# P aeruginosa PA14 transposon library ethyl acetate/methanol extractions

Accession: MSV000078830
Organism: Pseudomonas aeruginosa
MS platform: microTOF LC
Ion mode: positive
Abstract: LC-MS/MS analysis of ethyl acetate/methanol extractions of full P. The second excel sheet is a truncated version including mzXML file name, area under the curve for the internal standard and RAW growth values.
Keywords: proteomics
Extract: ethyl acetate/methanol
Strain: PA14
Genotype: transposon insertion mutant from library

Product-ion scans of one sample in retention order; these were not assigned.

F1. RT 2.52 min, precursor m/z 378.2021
mz | rel. int.
:--- | :---
70.067 | 537
86.098 | 478
120.081 | 489
122.057 | 128
135.079 | 142
141.108 | 190
157.063 | 391
166.122 | 128
167.084 | 1000
175.073 | 226
178.080 | 128
184.112 | 230
189.062 | 146
195.074 | 296
202.119 | 120
203.067 | 190
212.098 | 445
213.090 | 139
229.154 | 891
237.190 | 120
239.143 | 219
240.140 | 139
258.177 | 135
267.096 | 168
308.174 | 252
309.142 | 336
310.146 | 128
354.177 | 175

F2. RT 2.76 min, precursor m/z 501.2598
mz | rel. int.
:--- | :---
70.065 | 103
136.074 | 213
137.079 | 66
155.079 | 290
183.151 | 326
204.136 | 93
205.145 | 92
211.135 | 55
213.087 | 408
217.134 | 181
228.106 | 53
230.115 | 1000
231.115 | 100
232.120 | 114
233.128 | 387
245.130 | 105
252.130 | 193
261.120 | 153
268.166 | 59
273.126 | 65
301.190 | 70
318.151 | 87
329.183 | 63
337.223 | 346
338.229 | 94
365.218 | 185
399.210 | 63
408.189 | 66

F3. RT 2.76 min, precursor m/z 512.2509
mz | rel. int.
:--- | :---
70.070 | 133
120.082 | 97
136.076 | 1000
148.044 | 118
213.094 | 201
217.133 | 272
230.116 | 161
233.130 | 183
234.124 | 129
244.138 | 125
245.135 | 186
251.109 | 143
252.092 | 147
257.140 | 147
263.107 | 147
293.104 | 143
300.008 | 133
371.662 | 104
373.693 | 129
381.683 | 118
383.703 | 122
405.209 | 100
408.217 | 125
412.155 | 104
416.188 | 140
431.273 | 111
458.199 | 108
503.267 | 151

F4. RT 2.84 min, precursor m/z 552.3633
mz | rel. int.
:--- | :---
70.067 | 139
86.094 | 76
156.099 | 86
166.048 | 73
183.146 | 119
184.156 | 81
211.143 | 515
225.007 | 76
229.154 | 1000
230.158 | 131
244.130 | 184
245.144 | 86
306.144 | 78
321.934 | 76
324.225 | 146
325.220 | 121
326.210 | 91
342.146 | 93
362.212 | 101
377.212 | 114
401.195 | 83
432.681 | 96
439.194 | 157
440.201 | 131
464.016 | 83
489.497 | 81
518.239 | 76
530.764 | 93

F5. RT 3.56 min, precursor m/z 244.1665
mz | rel. int.
:--- | :---
101.945 | 55
140.057 | 47
147.068 | 93
154.075 | 51
158.057 | 49
159.069 | 542
160.070 | 87
161.141 | 59
162.052 | 42
172.077 | 166
173.078 | 66
174.066 | 55
184.076 | 66
185.080 | 100
186.098 | 106
194.783 | 36
200.104 | 42
202.083 | 36
214.118 | 64
244.168 | 1000

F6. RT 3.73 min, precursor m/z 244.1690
mz | rel. int.
:--- | :---
68.016 | 30
95.051 | 38
130.066 | 21
131.079 | 18
147.060 | 25
159.068 | 594
160.075 | 67
168.076 | 63
170.056 | 26
172.078 | 140
173.078 | 18
174.052 | 26
175.059 | 30
183.114 | 20
184.074 | 209
185.083 | 75
186.061 | 67
196.075 | 19
200.067 | 41
226.100 | 48
242.159 | 133
244.170 | 1000

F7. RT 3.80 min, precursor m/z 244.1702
mz | rel. int.
:--- | :---
130.065 | 14
138.050 | 16
145.058 | 16
159.068 | 464
159.157 | 18
160.077 | 38
162.040 | 15
168.075 | 35
172.076 | 195
173.085 | 70
175.062 | 69
184.076 | 140
185.081 | 71
186.091 | 61
198.094 | 23
242.154 | 126
244.170 | 1000

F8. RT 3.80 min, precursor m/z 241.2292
mz | rel. int.
:--- | :---
125.942 | 43
139.056 | 52
145.049 | 99
146.064 | 47
158.061 | 61
159.067 | 1000
160.068 | 56
162.060 | 36
168.082 | 147
172.075 | 454
173.080 | 62
174.102 | 38
184.078 | 544
185.081 | 321
186.088 | 114
187.094 | 33
189.974 | 38
192.955 | 41
198.085 | 56

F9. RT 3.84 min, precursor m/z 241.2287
mz | rel. int.
:--- | :---
134.960 | 39
143.075 | 48
152.953 | 59
159.068 | 1000
160.078 | 43
168.078 | 61
172.072 | 535
173.103 | 37
184.078 | 113
184.817 | 67
185.077 | 245
186.087 | 108
198.097 | 50
233.129 | 43

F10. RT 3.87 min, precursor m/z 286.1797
mz | rel. int.
:--- | :---
130.066 | 157
131.064 | 85
146.036 | 61
154.923 | 74
158.060 | 190
159.064 | 90
160.077 | 120
162.060 | 90
170.055 | 68
172.075 | 177
175.064 | 74
183.067 | 81
184.076 | 240
185.077 | 68
186.066 | 52
188.072 | 90
198.091 | 249
199.095 | 79
202.092 | 70
207.161 | 76
213.112 | 70
228.111 | 79
240.140 | 146
244.155 | 65
252.159 | 59
274.201 | 57
284.214 | 65
286.178 | 1000

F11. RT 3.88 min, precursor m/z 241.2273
mz | rel. int.
:--- | :---
96.072 | 133
130.066 | 133
159.065 | 909
160.082 | 224
172.076 | 1000
184.074 | 839
185.079 | 168
186.058 | 482
193.088 | 217
199.095 | 182
200.103 | 182
239.246 | 245

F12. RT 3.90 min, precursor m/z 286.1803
mz | rel. int.
:--- | :---
144.046 | 36
146.059 | 90
156.099 | 60
159.068 | 109
160.042 | 41
162.052 | 52
166.065 | 53
170.061 | 47
172.075 | 153
175.064 | 183
183.074 | 64
184.075 | 395
185.084 | 147
186.058 | 79
192.027 | 60
196.084 | 45
198.092 | 279
199.094 | 81
202.085 | 105
212.105 | 71
213.084 | 36
226.127 | 55
240.138 | 124
254.147 | 59
270.194 | 47
271.190 | 45
284.158 | 53
286.181 | 1000

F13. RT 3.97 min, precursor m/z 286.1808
mz | rel. int.
:--- | :---
146.062 | 61
155.074 | 64
156.080 | 94
158.063 | 148
159.071 | 141
162.056 | 116
170.058 | 56
172.075 | 169
173.086 | 83
174.054 | 89
175.057 | 107
176.067 | 93
183.067 | 126
184.075 | 530
185.080 | 143
186.065 | 105
188.067 | 64
197.088 | 59
198.092 | 534
199.097 | 141
200.096 | 49
201.082 | 53
210.089 | 57
226.119 | 113
240.142 | 75
254.147 | 67
269.158 | 64
286.179 | 1000

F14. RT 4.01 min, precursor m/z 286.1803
mz | rel. int.
:--- | :---
89.046 | 33
104.053 | 33
130.066 | 59
156.081 | 43
158.062 | 116
159.068 | 302
160.075 | 92
162.054 | 85
163.052 | 36
168.083 | 38
171.064 | 63
172.073 | 114
174.059 | 142
175.061 | 154
177.075 | 39
183.064 | 99
184.074 | 248
185.083 | 73
186.067 | 130
187.089 | 37
188.069 | 114
198.091 | 581
199.096 | 103
211.104 | 52
212.101 | 79
216.128 | 30
240.141 | 42
286.179 | 1000

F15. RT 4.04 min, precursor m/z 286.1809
mz | rel. int.
:--- | :---
117.056 | 46
156.082 | 39
158.061 | 61
159.068 | 390
160.076 | 132
161.072 | 48
162.053 | 81
163.060 | 40
168.081 | 40
170.076 | 39
171.069 | 40
172.074 | 125
174.058 | 47
175.063 | 135
183.068 | 171
184.076 | 448
185.083 | 70
188.068 | 73
197.084 | 39
198.091 | 486
199.095 | 54
203.090 | 37
210.095 | 44
212.105 | 92
226.119 | 60
240.136 | 38
268.176 | 51
286.182 | 1000

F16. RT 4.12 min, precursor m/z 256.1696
mz | rel. int.
:--- | :---
118.078 | 125
146.062 | 176
147.064 | 264
159.066 | 406
160.082 | 293
168.119 | 117
170.055 | 84
172.075 | 212
175.060 | 1000
183.053 | 88
184.076 | 517
185.083 | 256
186.058 | 981
187.063 | 66
188.073 | 176
189.105 | 103
195.112 | 77
200.064 | 168
210.070 | 172
213.102 | 128
219.023 | 95
240.021 | 106
252.959 | 81
256.169 | 399

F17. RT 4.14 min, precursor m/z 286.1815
mz | rel. int.
:--- | :---
145.055 | 66
146.063 | 91
156.080 | 102
158.059 | 178
159.068 | 1000
162.057 | 327
172.076 | 319
173.081 | 54
174.055 | 105
175.062 | 225
176.070 | 108
183.064 | 141
184.076 | 465
185.082 | 147
186.088 | 190
188.072 | 120
196.079 | 61
198.091 | 661
199.092 | 105
200.078 | 94
202.086 | 96
210.092 | 75
212.106 | 188
226.123 | 93
240.137 | 79
270.182 | 55
284.202 | 65
286.180 | 990

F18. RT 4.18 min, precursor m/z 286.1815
mz | rel. int.
:--- | :---
158.060 | 146
159.068 | 481
160.074 | 72
162.055 | 270
170.060 | 33
172.075 | 232
173.081 | 42
174.055 | 77
175.065 | 125
176.071 | 37
183.068 | 102
184.077 | 396
185.082 | 138
186.088 | 159
188.072 | 49
196.076 | 51
198.092 | 626
199.096 | 146
200.096 | 41
201.071 | 32
202.085 | 41
212.108 | 61
226.131 | 50
240.143 | 33
254.155 | 35
270.189 | 37
284.198 | 27
286.180 | 1000

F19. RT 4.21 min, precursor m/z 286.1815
mz | rel. int.
:--- | :---
132.044 | 30
146.059 | 29
156.079 | 39
158.060 | 156
159.068 | 554
160.072 | 87
162.055 | 152
171.070 | 45
172.075 | 154
173.082 | 42
174.053 | 76
175.062 | 201
176.070 | 65
183.067 | 191
184.076 | 360
185.080 | 123
188.067 | 47
197.083 | 36
198.091 | 600
199.094 | 132
202.087 | 28
210.092 | 28
212.105 | 109
226.122 | 94
227.125 | 34
240.135 | 69
268.172 | 55
286.180 | 1000

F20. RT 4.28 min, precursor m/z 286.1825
mz | rel. int.
:--- | :---
130.067 | 28
145.052 | 22
146.060 | 42
156.082 | 56
158.061 | 112
159.068 | 357
160.075 | 86
162.055 | 109
171.066 | 31
172.076 | 147
173.081 | 39
174.056 | 56
175.062 | 66
176.069 | 52
183.068 | 181
184.076 | 431
185.082 | 106
186.081 | 50
188.071 | 42
196.074 | 33
198.092 | 524
199.096 | 125
202.086 | 32
212.105 | 70
226.123 | 49
240.137 | 68
268.169 | 36
286.181 | 1000

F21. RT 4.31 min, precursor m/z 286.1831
mz | rel. int.
:--- | :---
130.066 | 44
146.058 | 55
156.081 | 35
158.060 | 104
159.068 | 459
160.072 | 51
162.055 | 177
172.075 | 158
173.080 | 29
174.055 | 50
175.062 | 116
176.069 | 43
183.069 | 111
184.075 | 432
185.082 | 116
186.084 | 64
188.070 | 49
198.091 | 449
199.095 | 77
202.087 | 37
210.088 | 24
212.107 | 56
226.123 | 53
240.136 | 60
254.153 | 24
268.171 | 23
284.199 | 33
286.180 | 1000

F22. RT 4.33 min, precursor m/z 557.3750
mz | rel. int.
:--- | :---
146.049 | 52
159.072 | 84
183.062 | 39
188.982 | 43
198.094 | 80
224.242 | 36
230.112 | 39
238.138 | 49
269.267 | 39
270.187 | 833
271.188 | 105
272.203 | 359
273.202 | 73
273.325 | 47
283.275 | 71
284.203 | 101
286.180 | 1000
287.187 | 155
288.197 | 353
289.100 | 56
289.200 | 47
290.196 | 65
296.200 | 82
298.243 | 62
364.969 | 52
401.137 | 52
445.932 | 43
471.431 | 62

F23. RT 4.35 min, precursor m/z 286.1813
mz | rel. int.
:--- | :---
130.067 | 53
144.046 | 46
146.057 | 58
147.069 | 37
158.061 | 135
159.069 | 1000
160.074 | 102
162.056 | 294
172.077 | 239
173.080 | 79
174.059 | 53
175.063 | 205
176.070 | 56
183.069 | 121
184.076 | 323
185.080 | 129
186.088 | 250
188.071 | 78
198.092 | 385
199.095 | 121
200.103 | 89
202.086 | 41
212.107 | 113
226.126 | 60
240.140 | 114
270.186 | 50
284.201 | 105
286.180 | 820

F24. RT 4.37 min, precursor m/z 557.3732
mz | rel. int.
:--- | :---
142.101 | 68
159.068 | 66
174.052 | 52
186.059 | 62
229.890 | 54
241.158 | 54
244.137 | 48
245.114 | 75
270.187 | 1000
271.192 | 95
272.201 | 850
273.208 | 100
283.353 | 54
284.201 | 98
286.184 | 729
287.175 | 116
288.198 | 406
289.214 | 48
296.046 | 52
298.213 | 89
347.182 | 52
384.389 | 48
424.329 | 44
426.906 | 48
428.066 | 44
437.187 | 50
440.231 | 50
488.693 | 54

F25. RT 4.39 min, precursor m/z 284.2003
mz | rel. int.
:--- | :---
128.056 | 58
130.065 | 122
146.061 | 176
156.073 | 73
158.060 | 286
159.067 | 1000
160.073 | 243
162.055 | 177
170.061 | 71
171.066 | 65
172.076 | 308
174.056 | 83
175.065 | 194
176.070 | 103
183.068 | 227
184.077 | 874
185.084 | 344
186.066 | 193
188.070 | 103
197.079 | 68
198.091 | 961
199.097 | 123
212.103 | 125
214.102 | 55
226.125 | 117
240.138 | 136
254.157 | 95
284.199 | 758

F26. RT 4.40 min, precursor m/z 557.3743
mz | rel. int.
:--- | :---
159.081 | 39
270.186 | 1000
271.190 | 274
272.201 | 518
273.206 | 96
284.202 | 93
286.179 | 238
287.183 | 51
288.196 | 439
289.197 | 43

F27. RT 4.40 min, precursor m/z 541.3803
mz | rel. int.
:--- | :---
270.186 | 1000
271.191 | 131
272.202 | 585
273.202 | 80

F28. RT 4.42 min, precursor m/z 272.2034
mz | rel. int.
:--- | :---
130.067 | 16
159.069 | 529
160.072 | 56
168.081 | 42
172.077 | 217
173.081 | 52
184.076 | 246
185.082 | 139
186.089 | 56
198.092 | 25
270.187 | 348
272.204 | 1000

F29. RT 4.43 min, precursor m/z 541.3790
mz | rel. int.
:--- | :---
270.184 | 758
271.187 | 118
272.201 | 1000
273.204 | 122

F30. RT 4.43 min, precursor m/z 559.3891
mz | rel. int.
:--- | :---
159.068 | 52
270.188 | 492
271.195 | 64
272.202 | 1000
273.206 | 96
286.183 | 54
288.198 | 938
289.202 | 149
290.209 | 44
